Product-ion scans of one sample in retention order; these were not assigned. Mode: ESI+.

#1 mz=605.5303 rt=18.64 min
| MZ | Relative |
| ----- | ----- |
| 91.0521 | 72 |
| 96.9709 | 75 |
| 117.0677 | 67 |
| 121.0978 | 69 |
| 133.0977 | 75 |
| 151.1462 | 67 |
| 223.0386 | 74 |
| 286.9564 | 69 |
| 301.0381 | 80 |
| 301.1349 | 224 |
| 311.2489 | 76 |
| 321.9544 | 72 |
| 323.2111 | 74 |
| 324.9179 | 67 |
| 325.2149 | 91 |
| 327.2198 | 999 |
| 328.2245 | 181 |
| 329.2327 | 141 |
| 334.0315 | 83 |
| 337.1631 | 69 |
| 352.2562 | 74 |
| 603.5183 | 91 |

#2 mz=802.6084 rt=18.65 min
| MZ | Relative |
| ----- | ----- |
| 93.0669 | 87 |
| 102.0527 | 80 |
| 123.1092 | 81 |
| 155.0773 | 84 |
| 184.0665 | 461 |
| 247.2348 | 105 |
| 265.2493 | 87 |
| 274.0876 | 97 |
| 308.2831 | 86 |
| 339.2792 | 167 |
| 397.3589 | 86 |
| 472.1536 | 82 |
| 502.2859 | 85 |
| 605.5329 | 347 |
| 606.5404 | 136 |
| 619.5419 | 216 |
| 620.5485 | 147 |
| 621.5801 | 123 |
| 661.5946 | 999 |
| 661.6727 | 117 |
| 662.5933 | 486 |
| 663.5930 | 99 |

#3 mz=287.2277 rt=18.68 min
| MZ | Relative |
| ----- | ----- |
| 105.0686 | 206 |
| 107.0818 | 174 |
| 119.0810 | 268 |
| 126.9659 | 165 |
| 133.0929 | 143 |
| 135.0782 | 176 |
| 141.0660 | 178 |
| 151.1053 | 159 |
| 159.0720 | 159 |
| 159.1119 | 350 |
| 163.1055 | 149 |
| 187.0995 | 190 |
| 187.1430 | 214 |
| 201.1194 | 185 |
| 222.8515 | 195 |
| 228.8863 | 230 |
| 229.1911 | 152 |
| 230.8808 | 181 |
| 231.1624 | 181 |
| 243.2038 | 182 |
| 285.2129 | 999 |
| 287.2270 | 353 |

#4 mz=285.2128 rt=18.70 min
| MZ | Relative |
| ----- | ----- |
| 97.0994 | 55 |
| 105.0671 | 63 |
| 107.0856 | 76 |
| 115.9588 | 57 |
| 117.9537 | 55 |
| 119.0816 | 89 |
| 123.1139 | 58 |
| 133.0966 | 55 |
| 135.0762 | 86 |
| 145.0967 | 103 |
| 157.0946 | 63 |
| 159.1131 | 109 |
| 171.1120 | 87 |
| 173.0902 | 91 |
| 175.1027 | 74 |
| 185.1296 | 54 |
| 201.1230 | 131 |
| 201.1562 | 72 |
| 210.8734 | 86 |
| 229.8825 | 62 |
| 283.1972 | 83 |
| 285.2131 | 999 |

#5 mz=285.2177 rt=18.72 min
| MZ | Relative |
| ----- | ----- |
| 105.0674 | 109 |
| 107.0856 | 82 |
| 109.0979 | 96 |
| 115.9607 | 73 |
| 119.0853 | 69 |
| 121.0994 | 75 |
| 135.1122 | 98 |
| 145.0985 | 125 |
| 157.1014 | 68 |
| 159.1139 | 74 |
| 161.0943 | 109 |
| 161.1332 | 71 |
| 170.1026 | 69 |
| 173.1301 | 90 |
| 185.1276 | 103 |
| 189.1610 | 92 |
| 192.8679 | 69 |
| 201.1256 | 93 |
| 225.1595 | 84 |
| 229.1556 | 71 |
| 283.2007 | 126 |
| 285.2182 | 999 |

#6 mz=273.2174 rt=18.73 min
| MZ | Relative |
| ----- | ----- |
| 107.0834 | 205 |
| 111.0776 | 155 |
| 119.0838 | 166 |
| 121.0639 | 256 |
| 123.0789 | 174 |
| 129.0698 | 179 |
| 145.0986 | 273 |
| 147.1115 | 171 |
| 155.0831 | 171 |
| 161.1267 | 340 |
| 169.0975 | 309 |
| 173.1004 | 148 |
| 174.0962 | 237 |
| 175.1066 | 156 |
| 187.1073 | 164 |
| 188.1116 | 171 |
| 189.1578 | 181 |
| 201.1615 | 304 |
| 203.1407 | 266 |
| 228.1444 | 174 |
| 271.2046 | 225 |
| 273.2169 | 999 |

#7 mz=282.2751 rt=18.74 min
| MZ | Relative |
| ----- | ----- |
| 115.9613 | 701 |
| 119.0828 | 675 |
| 134.0915 | 780 |
| 135.1137 | 999 |
| 143.0912 | 715 |
| 145.0982 | 780 |
| 147.1193 | 675 |
| 149.0208 | 893 |
| 149.1289 | 926 |
| 156.0881 | 860 |
| 157.0996 | 708 |
| 163.1112 | 860 |
| 173.1268 | 695 |
| 197.1304 | 701 |
| 201.1256 | 642 |
| 210.8812 | 780 |
| 211.1450 | 734 |
| 213.1207 | 655 |
| 215.8825 | 708 |
| 225.1624 | 648 |
| 228.8912 | 642 |
| 255.1712 | 628 |

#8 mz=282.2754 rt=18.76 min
| MZ | Relative |
| ----- | ----- |
| 77.0349 | 337 |
| 95.0843 | 308 |
| 105.0682 | 481 |
| 107.0845 | 888 |
| 143.0806 | 535 |
| 145.0639 | 407 |
| 150.0219 | 999 |
| 159.1166 | 325 |
| 161.0896 | 321 |
| 161.1305 | 506 |
| 169.0968 | 386 |
| 171.0802 | 395 |
| 187.1108 | 625 |
| 192.8736 | 514 |
| 199.1412 | 382 |
| 201.1306 | 308 |
| 209.1335 | 403 |
| 210.8802 | 341 |
| 213.1617 | 526 |
| 215.1420 | 592 |
| 227.1440 | 432 |
| 241.1530 | 403 |

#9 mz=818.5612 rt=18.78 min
| MZ | Relative |
| ----- | ----- |
| 95.0813 | 115 |
| 109.0982 | 74 |
| 135.1087 | 105 |
| 149.1277 | 97 |
| 184.0677 | 999 |
| 185.0657 | 123 |
| 265.2441 | 113 |
| 339.2744 | 111 |
| 353.2776 | 113 |
| 354.2959 | 72 |
| 369.3286 | 118 |
| 629.5300 | 75 |
| 630.5337 | 127 |
| 631.5435 | 470 |
| 632.5499 | 269 |
| 633.5590 | 980 |
| 634.5633 | 540 |
| 634.6276 | 81 |
| 635.5657 | 140 |
| 675.6089 | 260 |
| 676.6107 | 106 |
| 815.6653 | 70 |

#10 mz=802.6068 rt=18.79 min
| MZ | Relative |
| ----- | ----- |
| 102.0497 | 77 |
| 109.0977 | 94 |
| 121.0275 | 77 |
| 135.1114 | 83 |
| 149.1250 | 93 |
| 184.0663 | 432 |
| 265.2449 | 88 |
| 308.2864 | 125 |
| 309.2869 | 92 |
| 337.2722 | 74 |
| 339.2804 | 100 |
| 341.2931 | 73 |
| 398.3570 | 118 |
| 605.5347 | 166 |
| 606.5163 | 75 |
| 618.5670 | 81 |
| 619.5412 | 157 |
| 660.5811 | 142 |
| 661.5929 | 999 |
| 661.7534 | 74 |
| 662.5892 | 399 |
| 663.5944 | 172 |

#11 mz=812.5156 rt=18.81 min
| MZ | Relative |
| ----- | ----- |
| 120.9637 | 82 |
| 155.0042 | 86 |
| 161.1242 | 74 |
| 184.0673 | 999 |
| 185.0683 | 73 |
| 207.9922 | 625 |
| 306.2855 | 73 |
| 337.2618 | 99 |
| 339.2823 | 90 |
| 341.2895 | 130 |
| 361.2702 | 63 |
| 363.2762 | 61 |
| 552.4966 | 91 |
| 605.5334 | 240 |
| 627.5145 | 184 |
| 628.5164 | 103 |
| 629.5268 | 380 |
| 630.5347 | 130 |
| 631.5428 | 254 |
| 673.5856 | 97 |
| 675.6053 | 283 |
| 812.5197 | 107 |

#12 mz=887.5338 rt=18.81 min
| MZ | Relative |
| ----- | ----- |
| 131.0811 | 90 |
| 184.0668 | 164 |
| 203.1704 | 105 |
| 245.2186 | 81 |
| 271.2277 | 87 |
| 283.0097 | 999 |
| 284.0092 | 102 |
| 339.2741 | 67 |
| 341.2953 | 568 |
| 342.2988 | 99 |
| 395.3134 | 67 |
| 603.5089 | 65 |
| 604.5237 | 74 |
| 605.5340 | 221 |
| 606.5319 | 101 |
| 625.4969 | 93 |
| 627.5158 | 779 |
| 628.5123 | 154 |
| 629.5274 | 520 |
| 630.5392 | 129 |
| 885.5161 | 97 |
| 885.5849 | 71 |

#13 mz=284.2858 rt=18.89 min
| MZ | Relative |
| ----- | ----- |
| 105.0691 | 212 |
| 107.0821 | 297 |
| 121.0994 | 261 |
| 135.0749 | 222 |
| 135.1115 | 318 |
| 143.0803 | 254 |
| 149.1253 | 287 |
| 157.0953 | 219 |
| 159.1104 | 363 |
| 161.0935 | 391 |
| 173.1277 | 205 |
| 177.1195 | 250 |
| 187.1448 | 209 |
| 189.1251 | 240 |
| 189.1640 | 231 |
| 199.1398 | 255 |
| 213.1533 | 203 |
| 229.1495 | 268 |
| 259.1964 | 250 |
| 269.2150 | 250 |
| 282.2151 | 294 |
| 284.2855 | 999 |

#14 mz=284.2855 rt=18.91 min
| MZ | Relative |
| ----- | ----- |
| 95.0837 | 251 |
| 105.0698 | 202 |
| 115.0463 | 206 |
| 115.9597 | 279 |
| 131.0820 | 197 |
| 133.0993 | 240 |
| 135.0770 | 362 |
| 135.1124 | 193 |
| 145.0964 | 540 |
| 147.0781 | 193 |
| 147.1161 | 210 |
| 157.0960 | 223 |
| 159.1133 | 216 |
| 171.1123 | 266 |
| 173.1268 | 272 |
| 175.1417 | 199 |
| 192.8749 | 379 |
| 197.1253 | 294 |
| 199.1444 | 317 |
| 259.1988 | 234 |
| 269.2173 | 223 |
| 284.2865 | 999 |

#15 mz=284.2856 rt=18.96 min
| MZ | Relative |
| ----- | ----- |
| 95.0852 | 455 |
| 105.0670 | 796 |
| 119.0798 | 511 |
| 133.0996 | 611 |
| 134.0913 | 511 |
| 145.0996 | 502 |
| 157.0948 | 914 |
| 159.1097 | 402 |
| 161.1275 | 833 |
| 165.1234 | 497 |
| 173.0893 | 535 |
| 173.1264 | 620 |
| 185.1256 | 530 |
| 199.1412 | 635 |
| 217.1492 | 393 |
| 220.8648 | 421 |
| 223.1449 | 398 |
| 242.1611 | 445 |
| 243.2025 | 625 |
| 259.1943 | 421 |
| 282.2095 | 653 |
| 284.2865 | 999 |

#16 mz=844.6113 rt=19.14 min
| MZ | Relative |
| ----- | ----- |
| 95.0870 | 131 |
| 121.1044 | 84 |
| 137.1312 | 115 |
| 151.1500 | 116 |
| 163.1460 | 82 |
| 184.0740 | 911 |
| 265.2564 | 87 |
| 266.2554 | 107 |
| 321.3091 | 134 |
| 339.2910 | 98 |
| 352.2881 | 87 |
| 379.2479 | 80 |
| 397.3662 | 88 |
| 605.5457 | 111 |
| 656.5743 | 162 |
| 657.5781 | 215 |
| 658.5864 | 157 |
| 659.6016 | 999 |
| 660.6014 | 326 |
| 661.6141 | 578 |
| 662.6227 | 144 |
| 702.6627 | 111 |

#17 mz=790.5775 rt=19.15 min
| MZ | Relative |
| ----- | ----- |
| 95.0893 | 37 |
| 109.1036 | 40 |
| 184.0786 | 62 |
| 265.2589 | 72 |
| 267.2737 | 63 |
| 339.2983 | 56 |
| 341.3122 | 86 |
| 352.2941 | 109 |
| 421.2794 | 33 |
| 603.5448 | 91 |
| 604.5511 | 43 |
| 605.5642 | 999 |
| 606.5679 | 482 |
| 607.5717 | 125 |

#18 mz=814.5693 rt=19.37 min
| MZ | Relative |
| ----- | ----- |
| 121.1036 | 230 |
| 184.0759 | 999 |
| 204.0987 | 249 |
| 208.0000 | 668 |
| 289.2577 | 166 |
| 339.2969 | 173 |
| 341.3073 | 532 |
| 367.3405 | 167 |
| 421.3666 | 164 |
| 605.5598 | 174 |
| 606.5561 | 148 |
| 627.5425 | 410 |
| 628.5442 | 225 |
| 629.5601 | 490 |
| 630.5697 | 235 |
| 631.5805 | 624 |
| 632.5714 | 178 |
| 633.5926 | 912 |
| 634.5987 | 152 |
| 675.6353 | 223 |
| 676.6489 | 181 |
| 812.5694 | 164 |

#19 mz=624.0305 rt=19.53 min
| MZ | Relative |
| ----- | ----- |
| 475.9912 | 42 |
| 477.9875 | 49 |
| 540.0057 | 148 |
| 558.0150 | 55 |
| 622.0287 | 999 |

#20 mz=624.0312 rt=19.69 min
| MZ | Relative |
| ----- | ----- |
| 331.9510 | 33 |
| 393.9699 | 43 |
| 455.9860 | 47 |
| 477.9891 | 62 |
| 540.0057 | 151 |
| 558.0184 | 36 |
| 622.0290 | 999 |

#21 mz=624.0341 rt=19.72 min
| MZ | Relative |
| ----- | ----- |
| 393.9715 | 31 |
| 475.9925 | 39 |
| 477.9912 | 70 |
| 540.0064 | 129 |
| 558.0136 | 43 |
| 622.0302 | 999 |
| 624.0325 | 36 |

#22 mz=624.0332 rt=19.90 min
| MZ | Relative |
| ----- | ----- |
| 393.9696 | 36 |
| 455.9864 | 45 |
| 475.9920 | 42 |
| 477.9890 | 69 |
| 540.0064 | 134 |
| 558.0159 | 62 |
| 622.0289 | 999 |

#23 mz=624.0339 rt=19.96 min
| MZ | Relative |
| ----- | ----- |
| 393.9695 | 37 |
| 413.9763 | 30 |
| 475.9939 | 45 |
| 477.9878 | 66 |
| 540.0057 | 144 |
| 558.0148 | 47 |
| 622.0294 | 999 |

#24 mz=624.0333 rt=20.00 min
| MZ | Relative |
| ----- | ----- |
| 331.9528 | 31 |
| 393.9700 | 42 |
| 455.9859 | 32 |
| 475.9936 | 40 |
| 477.9903 | 69 |
| 540.0054 | 174 |
| 558.0162 | 50 |
| 622.0291 | 999 |

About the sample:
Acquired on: maXis
Study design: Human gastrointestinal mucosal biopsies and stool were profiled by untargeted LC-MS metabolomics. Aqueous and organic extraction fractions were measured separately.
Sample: run type: blank; method: aqueous extract, maXis
Study: Human dataset
